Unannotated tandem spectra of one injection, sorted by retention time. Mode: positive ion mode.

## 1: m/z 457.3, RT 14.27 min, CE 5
[71.0 ... 167, 96.2 ... 307, 133.8 ... 597, 175.2 ... 193, 182.6 ... 228, 215.1 ... 167, 260.1 ... 202, 290.6 ... 290, 303.2 ... 290, 339.4 ... 228, 387.2 ... 307, 457.2 ... 211, 457.3 ... 1000, 457.3 ... 447]

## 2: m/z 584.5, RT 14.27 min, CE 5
[62.8 ... 500, 102.6 ... 513, 121.6 ... 433, 197.6 ... 383, 198.1 ... 633, 222.8 ... 400, 300.7 ... 367, 417.9 ... 1000, 421.5 ... 367, 440.4 ... 467, 544.4 ... 400, 567.5 ... 477, 579.9 ... 433, 584.2 ... 467]

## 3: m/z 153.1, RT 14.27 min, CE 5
[50.6 ... 951, 63.6 ... 817, 68.4 ... 583, 108.1 ... 625, 112.1 ... 708, 123.6 ... 1000, 135.1 ... 750, 153.1 ... 828]

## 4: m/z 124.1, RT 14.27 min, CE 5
[70.1 ... 353, 100.1 ... 382, 114.7 ... 221, 124.1 ... 1000]

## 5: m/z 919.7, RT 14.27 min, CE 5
[248.1 ... 292, 416.1 ... 283, 561.7 ... 384, 622.6 ... 283, 630.8 ... 265, 646.8 ... 210, 656.9 ... 256, 710.1 ... 228, 776.0 ... 210, 801.8 ... 219, 892.6 ... 356, 919.5 ... 393, 919.7 ... 407, 919.7 ... 1000]

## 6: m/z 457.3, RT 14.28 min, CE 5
[96.1 ... 198, 314.4 ... 290, 319.3 ... 501, 425.3 ... 224, 439.3 ... 409, 452.4 ... 607, 457.3 ... 797, 457.3 ... 1000, 457.3 ... 324]

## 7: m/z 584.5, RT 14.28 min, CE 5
[284.3 ... 348, 436.0 ... 507, 439.3 ... 435, 556.6 ... 232, 562.4 ... 333, 584.5 ... 1000]

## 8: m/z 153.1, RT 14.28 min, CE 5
[112.1 ... 609, 126.1 ... 804, 126.4 ... 326, 137.1 ... 430, 153.1 ... 413, 153.1 ... 1000]

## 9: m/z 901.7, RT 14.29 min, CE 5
[84.0 ... 406, 115.9 ... 367, 193.7 ... 484, 390.8 ... 492, 532.6 ... 367, 572.8 ... 516, 629.8 ... 1000, 679.0 ... 461, 761.6 ... 359, 797.7 ... 523, 827.5 ... 453, 886.8 ... 391, 901.7 ... 461, 901.7 ... 531]

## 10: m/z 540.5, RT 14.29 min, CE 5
[105.1 ... 339, 139.0 ... 585, 187.9 ... 246, 216.4 ... 381, 226.7 ... 212, 233.4 ... 220, 241.3 ... 246, 426.5 ... 212, 478.0 ... 237, 497.7 ... 271, 502.3 ... 271, 502.7 ... 246, 503.3 ... 280, 540.5 ... 1000]

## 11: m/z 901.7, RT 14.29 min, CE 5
[148.0 ... 244, 185.2 ... 189, 306.2 ... 252, 390.2 ... 197, 483.7 ... 205, 536.2 ... 496, 582.2 ... 268, 620.0 ... 181, 685.8 ... 197, 748.2 ... 205, 818.5 ... 276, 820.1 ... 213, 901.5 ... 268, 901.7 ... 1000]

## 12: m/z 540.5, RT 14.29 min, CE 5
[89.2 ... 200, 105.8 ... 321, 133.1 ... 367, 172.5 ... 167, 307.5 ... 244, 325.2 ... 233, 397.3 ... 256, 457.5 ... 355, 457.7 ... 278, 510.1 ... 267, 522.1 ... 167, 523.4 ... 167, 540.5 ... 1000]

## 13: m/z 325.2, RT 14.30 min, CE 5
[69.2 ... 445, 136.4 ... 391, 155.4 ... 609, 174.3 ... 383, 201.9 ... 469, 206.9 ... 336, 223.7 ... 453, 233.3 ... 688, 252.2 ... 344, 257.7 ... 477, 270.0 ... 344, 297.9 ... 1000, 318.9 ... 328, 319.8 ... 398]

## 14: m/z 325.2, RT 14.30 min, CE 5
[132.2 ... 255, 146.1 ... 142, 147.4 ... 199, 180.4 ... 128, 225.2 ... 277, 226.2 ... 312, 227.2 ... 206, 242.6 ... 121, 251.0 ... 227, 263.2 ... 241, 270.2 ... 135, 293.2 ... 142, 294.2 ... 362, 325.2 ... 1000]

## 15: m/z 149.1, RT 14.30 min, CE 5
[52.9 ... 400, 68.0 ... 360, 78.8 ... 280, 79.2 ... 233, 82.3 ... 240, 83.9 ... 367, 87.6 ... 1000, 90.5 ... 247, 107.1 ... 260, 111.1 ... 332, 111.3 ... 554, 118.4 ... 247, 124.1 ... 287, 126.9 ... 247]

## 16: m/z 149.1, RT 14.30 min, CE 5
[60.6 ... 469, 60.7 ... 341, 73.6 ... 864, 81.0 ... 591, 96.0 ... 837, 109.1 ... 750, 110.1 ... 659, 111.1 ... 659, 139.7 ... 341, 140.3 ... 841, 146.0 ... 591, 146.4 ... 500, 149.1 ... 1000]

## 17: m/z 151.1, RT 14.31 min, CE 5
[52.2 ... 470, 69.3 ... 673, 86.7 ... 600, 94.2 ... 509, 110.2 ... 655, 114.6 ... 473, 130.9 ... 673, 133.6 ... 800, 135.1 ... 582, 136.1 ... 473, 145.0 ... 727, 147.2 ... 909, 148.1 ... 1000, 151.1 ... 655]

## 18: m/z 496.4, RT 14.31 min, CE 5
[51.1 ... 126, 80.3 ... 121, 107.0 ... 207, 114.7 ... 201, 194.4 ... 178, 202.2 ... 184, 222.0 ... 305, 453.2 ... 144, 453.8 ... 155, 460.3 ... 144, 479.4 ... 247, 479.4 ... 207, 496.0 ... 207, 496.4 ... 1000]

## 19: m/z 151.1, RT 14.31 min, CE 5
[71.1 ... 590, 134.8 ... 385, 143.8 ... 590, 151.1 ... 1000]

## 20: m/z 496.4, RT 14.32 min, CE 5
[50.7 ... 191, 182.3 ... 130, 218.0 ... 275, 268.6 ... 137, 283.6 ... 137, 295.2 ... 145, 341.9 ... 137, 343.8 ... 221, 437.3 ... 137, 451.8 ... 145, 479.4 ... 340, 480.1 ... 130, 480.4 ... 160, 496.4 ... 1000]

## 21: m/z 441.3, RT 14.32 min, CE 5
[79.8 ... 643, 100.0 ... 580, 103.7 ... 655, 123.6 ... 681, 145.1 ... 605, 192.8 ... 555, 315.2 ... 668, 327.7 ... 567, 335.1 ... 592, 354.6 ... 542, 407.4 ... 542, 418.2 ... 630, 441.3 ... 736, 441.3 ... 1000]

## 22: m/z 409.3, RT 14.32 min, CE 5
[133.1 ... 702, 187.9 ... 447, 197.6 ... 426, 221.4 ... 380, 223.1 ... 724, 225.0 ... 1000, 231.5 ... 426, 279.8 ... 298, 323.9 ... 383, 340.9 ... 873, 344.6 ... 383, 388.6 ... 426, 407.4 ... 319, 409.3 ... 489]

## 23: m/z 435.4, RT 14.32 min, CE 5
[58.1 ... 1000, 72.2 ... 468, 137.0 ... 426, 149.4 ... 340, 217.7 ... 1000, 261.1 ... 596, 290.9 ... 575, 293.1 ... 553, 341.1 ... 638, 356.3 ... 873, 393.3 ... 426, 435.2 ... 362, 435.4 ... 765, 435.4 ... 451]

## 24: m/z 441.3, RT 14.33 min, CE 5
[84.9 ... 82, 123.9 ... 214, 125.1 ... 126, 187.8 ... 104, 218.1 ... 220, 307.1 ... 165, 315.2 ... 203, 341.0 ... 104, 380.8 ... 137, 400.1 ... 148, 441.3 ... 1000, 441.3 ... 137, 441.4 ... 297, 441.4 ... 154]

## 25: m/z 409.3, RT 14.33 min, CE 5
[51.3 ... 911, 69.4 ... 378, 94.8 ... 422, 96.6 ... 422, 196.1 ... 489, 269.4 ... 645, 275.0 ... 311, 335.3 ... 600, 369.1 ... 1000, 409.3 ... 778, 409.3 ... 400]

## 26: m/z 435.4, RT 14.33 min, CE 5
[80.2 ... 907, 90.0 ... 744, 99.0 ... 1000, 116.1 ... 647, 141.1 ... 349, 151.1 ... 674, 203.3 ... 535, 227.2 ... 372, 252.3 ... 721, 350.6 ... 395, 397.0 ... 349, 403.1 ... 326, 435.4 ... 628]

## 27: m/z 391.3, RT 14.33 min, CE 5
[60.4 ... 336, 67.2 ... 343, 68.2 ... 299, 86.1 ... 306, 88.0 ... 575, 90.3 ... 403, 91.7 ... 306, 108.3 ... 351, 147.5 ... 306, 192.2 ... 366, 265.9 ... 448, 336.7 ... 470, 368.0 ... 313, 391.3 ... 1000]

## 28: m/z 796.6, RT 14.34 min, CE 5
[83.9 ... 484, 97.7 ... 361, 111.8 ... 332, 169.9 ... 294, 181.8 ... 389, 227.2 ... 522, 229.7 ... 550, 394.8 ... 484, 446.7 ... 427, 526.5 ... 323, 672.6 ... 370, 786.3 ... 370, 796.6 ... 816, 796.6 ... 1000]

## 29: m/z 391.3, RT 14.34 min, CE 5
[90.8 ... 228, 107.1 ... 219, 149.0 ... 214, 195.1 ... 184, 236.1 ... 390, 279.2 ... 140, 310.1 ... 140, 324.9 ... 221, 375.1 ... 177, 376.8 ... 486, 381.6 ... 192, 391.3 ... 1000, 391.3 ... 605, 391.4 ... 261]

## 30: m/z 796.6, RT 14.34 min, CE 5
[227.2 ... 1000, 274.3 ... 134, 297.5 ... 161, 501.8 ... 170, 508.5 ... 143, 582.6 ... 134, 585.9 ... 219, 593.7 ... 94, 595.4 ... 116, 615.2 ... 130, 696.4 ... 134, 764.3 ... 130, 782.3 ... 165, 796.6 ... 550]

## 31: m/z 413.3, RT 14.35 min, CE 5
[50.9 ... 575, 57.5 ... 489, 114.0 ... 489, 135.8 ... 500, 166.9 ... 702, 172.0 ... 606, 226.9 ... 447, 241.9 ... 745, 264.6 ... 681, 303.8 ... 713, 397.3 ... 1000, 409.7 ... 787, 413.3 ... 453, 413.3 ... 820]

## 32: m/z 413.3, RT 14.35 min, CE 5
[68.8 ... 373, 74.8 ... 593, 85.0 ... 576, 90.0 ... 491, 111.5 ... 763, 242.6 ... 407, 261.6 ... 390, 306.2 ... 610, 349.2 ... 576, 358.1 ... 610, 371.7 ... 491, 380.6 ... 559, 413.3 ... 1000, 413.3 ... 678]

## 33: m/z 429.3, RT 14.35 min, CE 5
[84.2 ... 681, 102.5 ... 405, 131.1 ... 1000, 133.8 ... 345, 141.1 ... 405, 153.3 ... 466, 191.9 ... 405, 199.8 ... 828, 242.8 ... 440, 412.3 ... 431, 420.2 ... 466, 429.1 ... 619, 429.3 ... 601, 429.3 ... 986]

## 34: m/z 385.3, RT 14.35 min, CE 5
[78.7 ... 195, 134.7 ... 254, 178.1 ... 322, 215.5 ... 195, 218.5 ... 361, 221.6 ... 215, 242.9 ... 273, 247.9 ... 283, 321.2 ... 283, 331.8 ... 322, 341.4 ... 185, 350.7 ... 302, 350.9 ... 224, 385.3 ... 1000]

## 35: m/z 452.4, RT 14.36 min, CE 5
[57.0 ... 507, 64.7 ... 403, 170.4 ... 657, 177.7 ... 448, 191.6 ... 612, 201.7 ... 522, 214.2 ... 433, 245.4 ... 433, 252.9 ... 433, 386.4 ... 627, 435.4 ... 1000, 439.5 ... 358, 444.1 ... 642, 452.4 ... 880]

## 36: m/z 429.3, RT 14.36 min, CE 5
[87.5 ... 812, 113.4 ... 625, 115.1 ... 875, 155.1 ... 812, 209.1 ... 500, 372.4 ... 625, 399.3 ... 781, 408.8 ... 500, 429.2 ... 781, 429.3 ... 656, 429.3 ... 594, 429.4 ... 1000]

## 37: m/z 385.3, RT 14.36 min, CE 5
[116.9 ... 508, 133.1 ... 294, 250.2 ... 314, 252.9 ... 294, 263.7 ... 314, 264.4 ... 549, 304.7 ... 294, 356.1 ... 451, 362.2 ... 431, 385.2 ... 1000, 385.3 ... 373, 385.3 ... 471, 385.3 ... 353]

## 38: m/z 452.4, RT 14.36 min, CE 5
[59.7 ... 382, 97.7 ... 136, 100.7 ... 161, 183.4 ... 238, 219.6 ... 136, 223.3 ... 280, 240.4 ... 127, 285.3 ... 170, 413.2 ... 238, 435.4 ... 353, 435.4 ... 1000, 436.4 ... 136, 452.4 ... 260, 452.4 ... 440]

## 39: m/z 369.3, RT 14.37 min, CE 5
[90.9 ... 567, 118.8 ... 617, 120.3 ... 425, 120.5 ... 496, 134.1 ... 526, 176.0 ... 749, 202.2 ... 415, 207.9 ... 557, 244.9 ... 891, 278.1 ... 607, 301.3 ... 729, 346.8 ... 880, 359.1 ... 405, 369.3 ... 1000]

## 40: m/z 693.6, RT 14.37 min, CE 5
[72.3 ... 362, 269.7 ... 1000, 272.7 ... 196, 458.6 ... 377, 488.4 ... 225, 518.5 ... 377, 546.7 ... 341, 549.9 ... 188, 562.0 ... 188, 583.3 ... 232, 596.2 ... 239, 648.8 ... 261, 693.3 ... 246, 693.3 ... 312]

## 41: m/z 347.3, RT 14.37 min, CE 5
[76.3 ... 569, 174.9 ... 529, 183.8 ... 314, 188.0 ... 451, 189.1 ... 510, 211.1 ... 1000, 216.5 ... 412, 237.7 ... 726, 246.8 ... 451, 292.7 ... 353, 296.0 ... 431, 299.6 ... 314, 333.2 ... 471, 347.3 ... 510]

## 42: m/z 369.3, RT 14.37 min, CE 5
[105.0 ... 109, 232.1 ... 69, 238.5 ... 80, 252.1 ... 65, 263.0 ... 200, 267.0 ... 76, 280.6 ... 116, 296.0 ... 69, 314.9 ... 149, 355.1 ... 65, 356.0 ... 69, 366.3 ... 98, 369.3 ... 1000, 369.3 ... 76]

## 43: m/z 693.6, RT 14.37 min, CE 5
[50.9 ... 841, 65.3 ... 769, 243.9 ... 513, 332.7 ... 744, 458.8 ... 487, 465.3 ... 1000, 534.5 ... 590, 546.4 ... 769, 550.6 ... 487, 628.0 ... 513, 663.6 ... 795, 674.5 ... 718, 693.5 ... 959, 693.6 ... 974]

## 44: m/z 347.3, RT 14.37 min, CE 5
[54.9 ... 215, 60.6 ... 253, 104.4 ... 177, 143.2 ... 203, 151.1 ... 1000, 180.9 ... 443, 254.5 ... 329, 304.0 ... 342, 304.1 ... 279]

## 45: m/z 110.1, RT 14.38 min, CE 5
[61.3 ... 440, 71.6 ... 293, 73.0 ... 240, 78.5 ... 1000, 109.9 ... 293, 110.1 ... 222]

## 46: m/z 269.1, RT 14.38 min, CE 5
[148.1 ... 99, 149.1 ... 263, 173.3 ... 158, 183.3 ... 135, 212.0 ... 88, 238.0 ... 181, 241.1 ... 468, 242.1 ... 105, 253.1 ... 111, 253.2 ... 135, 269.1 ... 1000, 269.1 ... 216, 269.2 ... 94, 269.2 ... 363]

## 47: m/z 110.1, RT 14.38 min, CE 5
[110.1 ... 1000]

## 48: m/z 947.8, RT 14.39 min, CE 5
[219.3 ... 336, 274.9 ... 374, 318.7 ... 374, 411.3 ... 603, 487.0 ... 351, 530.3 ... 435, 667.1 ... 336, 694.6 ... 412, 708.3 ... 336, 746.4 ... 405, 854.3 ... 397, 947.4 ... 1000, 947.7 ... 336, 947.8 ... 954]

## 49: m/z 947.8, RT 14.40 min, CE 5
[53.4 ... 415, 59.3 ... 292, 94.5 ... 1000, 409.8 ... 354, 681.2 ... 569, 731.1 ... 508, 732.1 ... 800, 769.0 ... 338, 835.5 ... 431, 888.0 ... 446, 905.5 ... 615, 922.2 ... 708, 947.8 ... 877, 947.8 ... 338]

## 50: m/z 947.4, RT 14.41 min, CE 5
[61.4 ... 894, 79.0 ... 566, 138.0 ... 496, 164.8 ... 752, 189.6 ... 540, 321.0 ... 531, 381.9 ... 1000, 539.1 ... 478, 661.6 ... 487, 735.5 ... 549, 840.7 ... 549, 854.7 ... 496, 866.9 ... 540, 919.7 ... 482]

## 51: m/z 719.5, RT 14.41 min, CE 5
[145.0 ... 543, 230.6 ... 414, 261.9 ... 486, 264.1 ... 529, 357.3 ... 571, 446.6 ... 414, 557.8 ... 471, 651.7 ... 428, 656.3 ... 486, 673.6 ... 414, 675.8 ... 457, 679.3 ... 457, 691.4 ... 1000, 719.6 ... 543]

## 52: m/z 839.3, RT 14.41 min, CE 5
[136.3 ... 274, 236.7 ... 240, 337.7 ... 257, 357.3 ... 231, 560.2 ... 325, 588.1 ... 359, 670.7 ... 590, 691.1 ... 248, 693.2 ... 274, 770.1 ... 368, 779.2 ... 334, 787.3 ... 248, 839.1 ... 231, 839.3 ... 1000]

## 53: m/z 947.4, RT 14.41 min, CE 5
[53.9 ... 304, 312.5 ... 380, 340.5 ... 435, 450.8 ... 391, 629.6 ... 337, 636.1 ... 663, 705.5 ... 467, 758.0 ... 543, 812.0 ... 315, 919.2 ... 424, 933.4 ... 391, 947.2 ... 370, 947.4 ... 609, 947.8 ... 1000]

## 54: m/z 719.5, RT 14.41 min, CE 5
[101.2 ... 500, 114.9 ... 704, 196.1 ... 389, 420.6 ... 667, 457.2 ... 704, 472.0 ... 611, 484.0 ... 722, 545.4 ... 463, 562.8 ... 426, 616.4 ... 481, 656.5 ... 1000, 691.8 ... 629, 719.3 ... 556, 719.5 ... 648]

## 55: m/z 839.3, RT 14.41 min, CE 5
[300.1 ... 93, 334.0 ... 262, 357.7 ... 175, 515.0 ... 246, 613.4 ... 104, 649.1 ... 169, 654.7 ... 109, 726.5 ... 93, 732.2 ... 235, 759.0 ... 93, 803.4 ... 148, 819.9 ... 142, 839.0 ... 104, 839.3 ... 1000]

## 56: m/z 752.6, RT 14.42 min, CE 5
[53.3 ... 849, 117.3 ... 478, 227.2 ... 853, 260.1 ... 494, 270.0 ... 430, 353.1 ... 757, 360.4 ... 646, 453.4 ... 454, 571.8 ... 438, 581.4 ... 876, 725.5 ... 574, 727.0 ... 614, 740.7 ... 462, 752.6 ... 1000]

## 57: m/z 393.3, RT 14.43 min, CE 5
[52.8 ... 231, 121.3 ... 325, 218.2 ... 337, 232.8 ... 523, 257.8 ... 186, 271.0 ... 511, 292.8 ... 209, 300.6 ... 186, 315.6 ... 755, 326.1 ... 232, 344.4 ... 186, 383.2 ... 302, 393.3 ... 1000, 393.3 ... 720]

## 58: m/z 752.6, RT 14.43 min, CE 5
[61.1 ... 381, 82.3 ... 271, 104.8 ... 458, 134.4 ... 313, 267.9 ... 203, 360.1 ... 288, 476.0 ... 237, 492.7 ... 525, 614.9 ... 229, 703.1 ... 237, 716.4 ... 271, 725.0 ... 237, 752.6 ... 195, 752.6 ... 1000]

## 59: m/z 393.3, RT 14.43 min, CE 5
[57.1 ... 431, 82.6 ... 1000, 90.4 ... 292, 144.1 ... 261, 200.9 ... 308, 238.3 ... 415, 267.3 ... 415, 272.8 ... 246, 301.3 ... 708, 304.3 ... 400, 314.9 ... 246, 322.3 ... 261, 378.3 ... 292, 393.3 ... 554]

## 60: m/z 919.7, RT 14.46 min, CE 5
[167.4 ... 214, 324.1 ... 130, 521.2 ... 145, 558.1 ... 115, 596.9 ... 305, 653.6 ... 160, 673.5 ... 107, 802.8 ... 275, 816.4 ... 198, 854.5 ... 145, 860.2 ... 405, 919.7 ... 1000, 919.8 ... 359]

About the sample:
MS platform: Waters SYNAPT G2-S
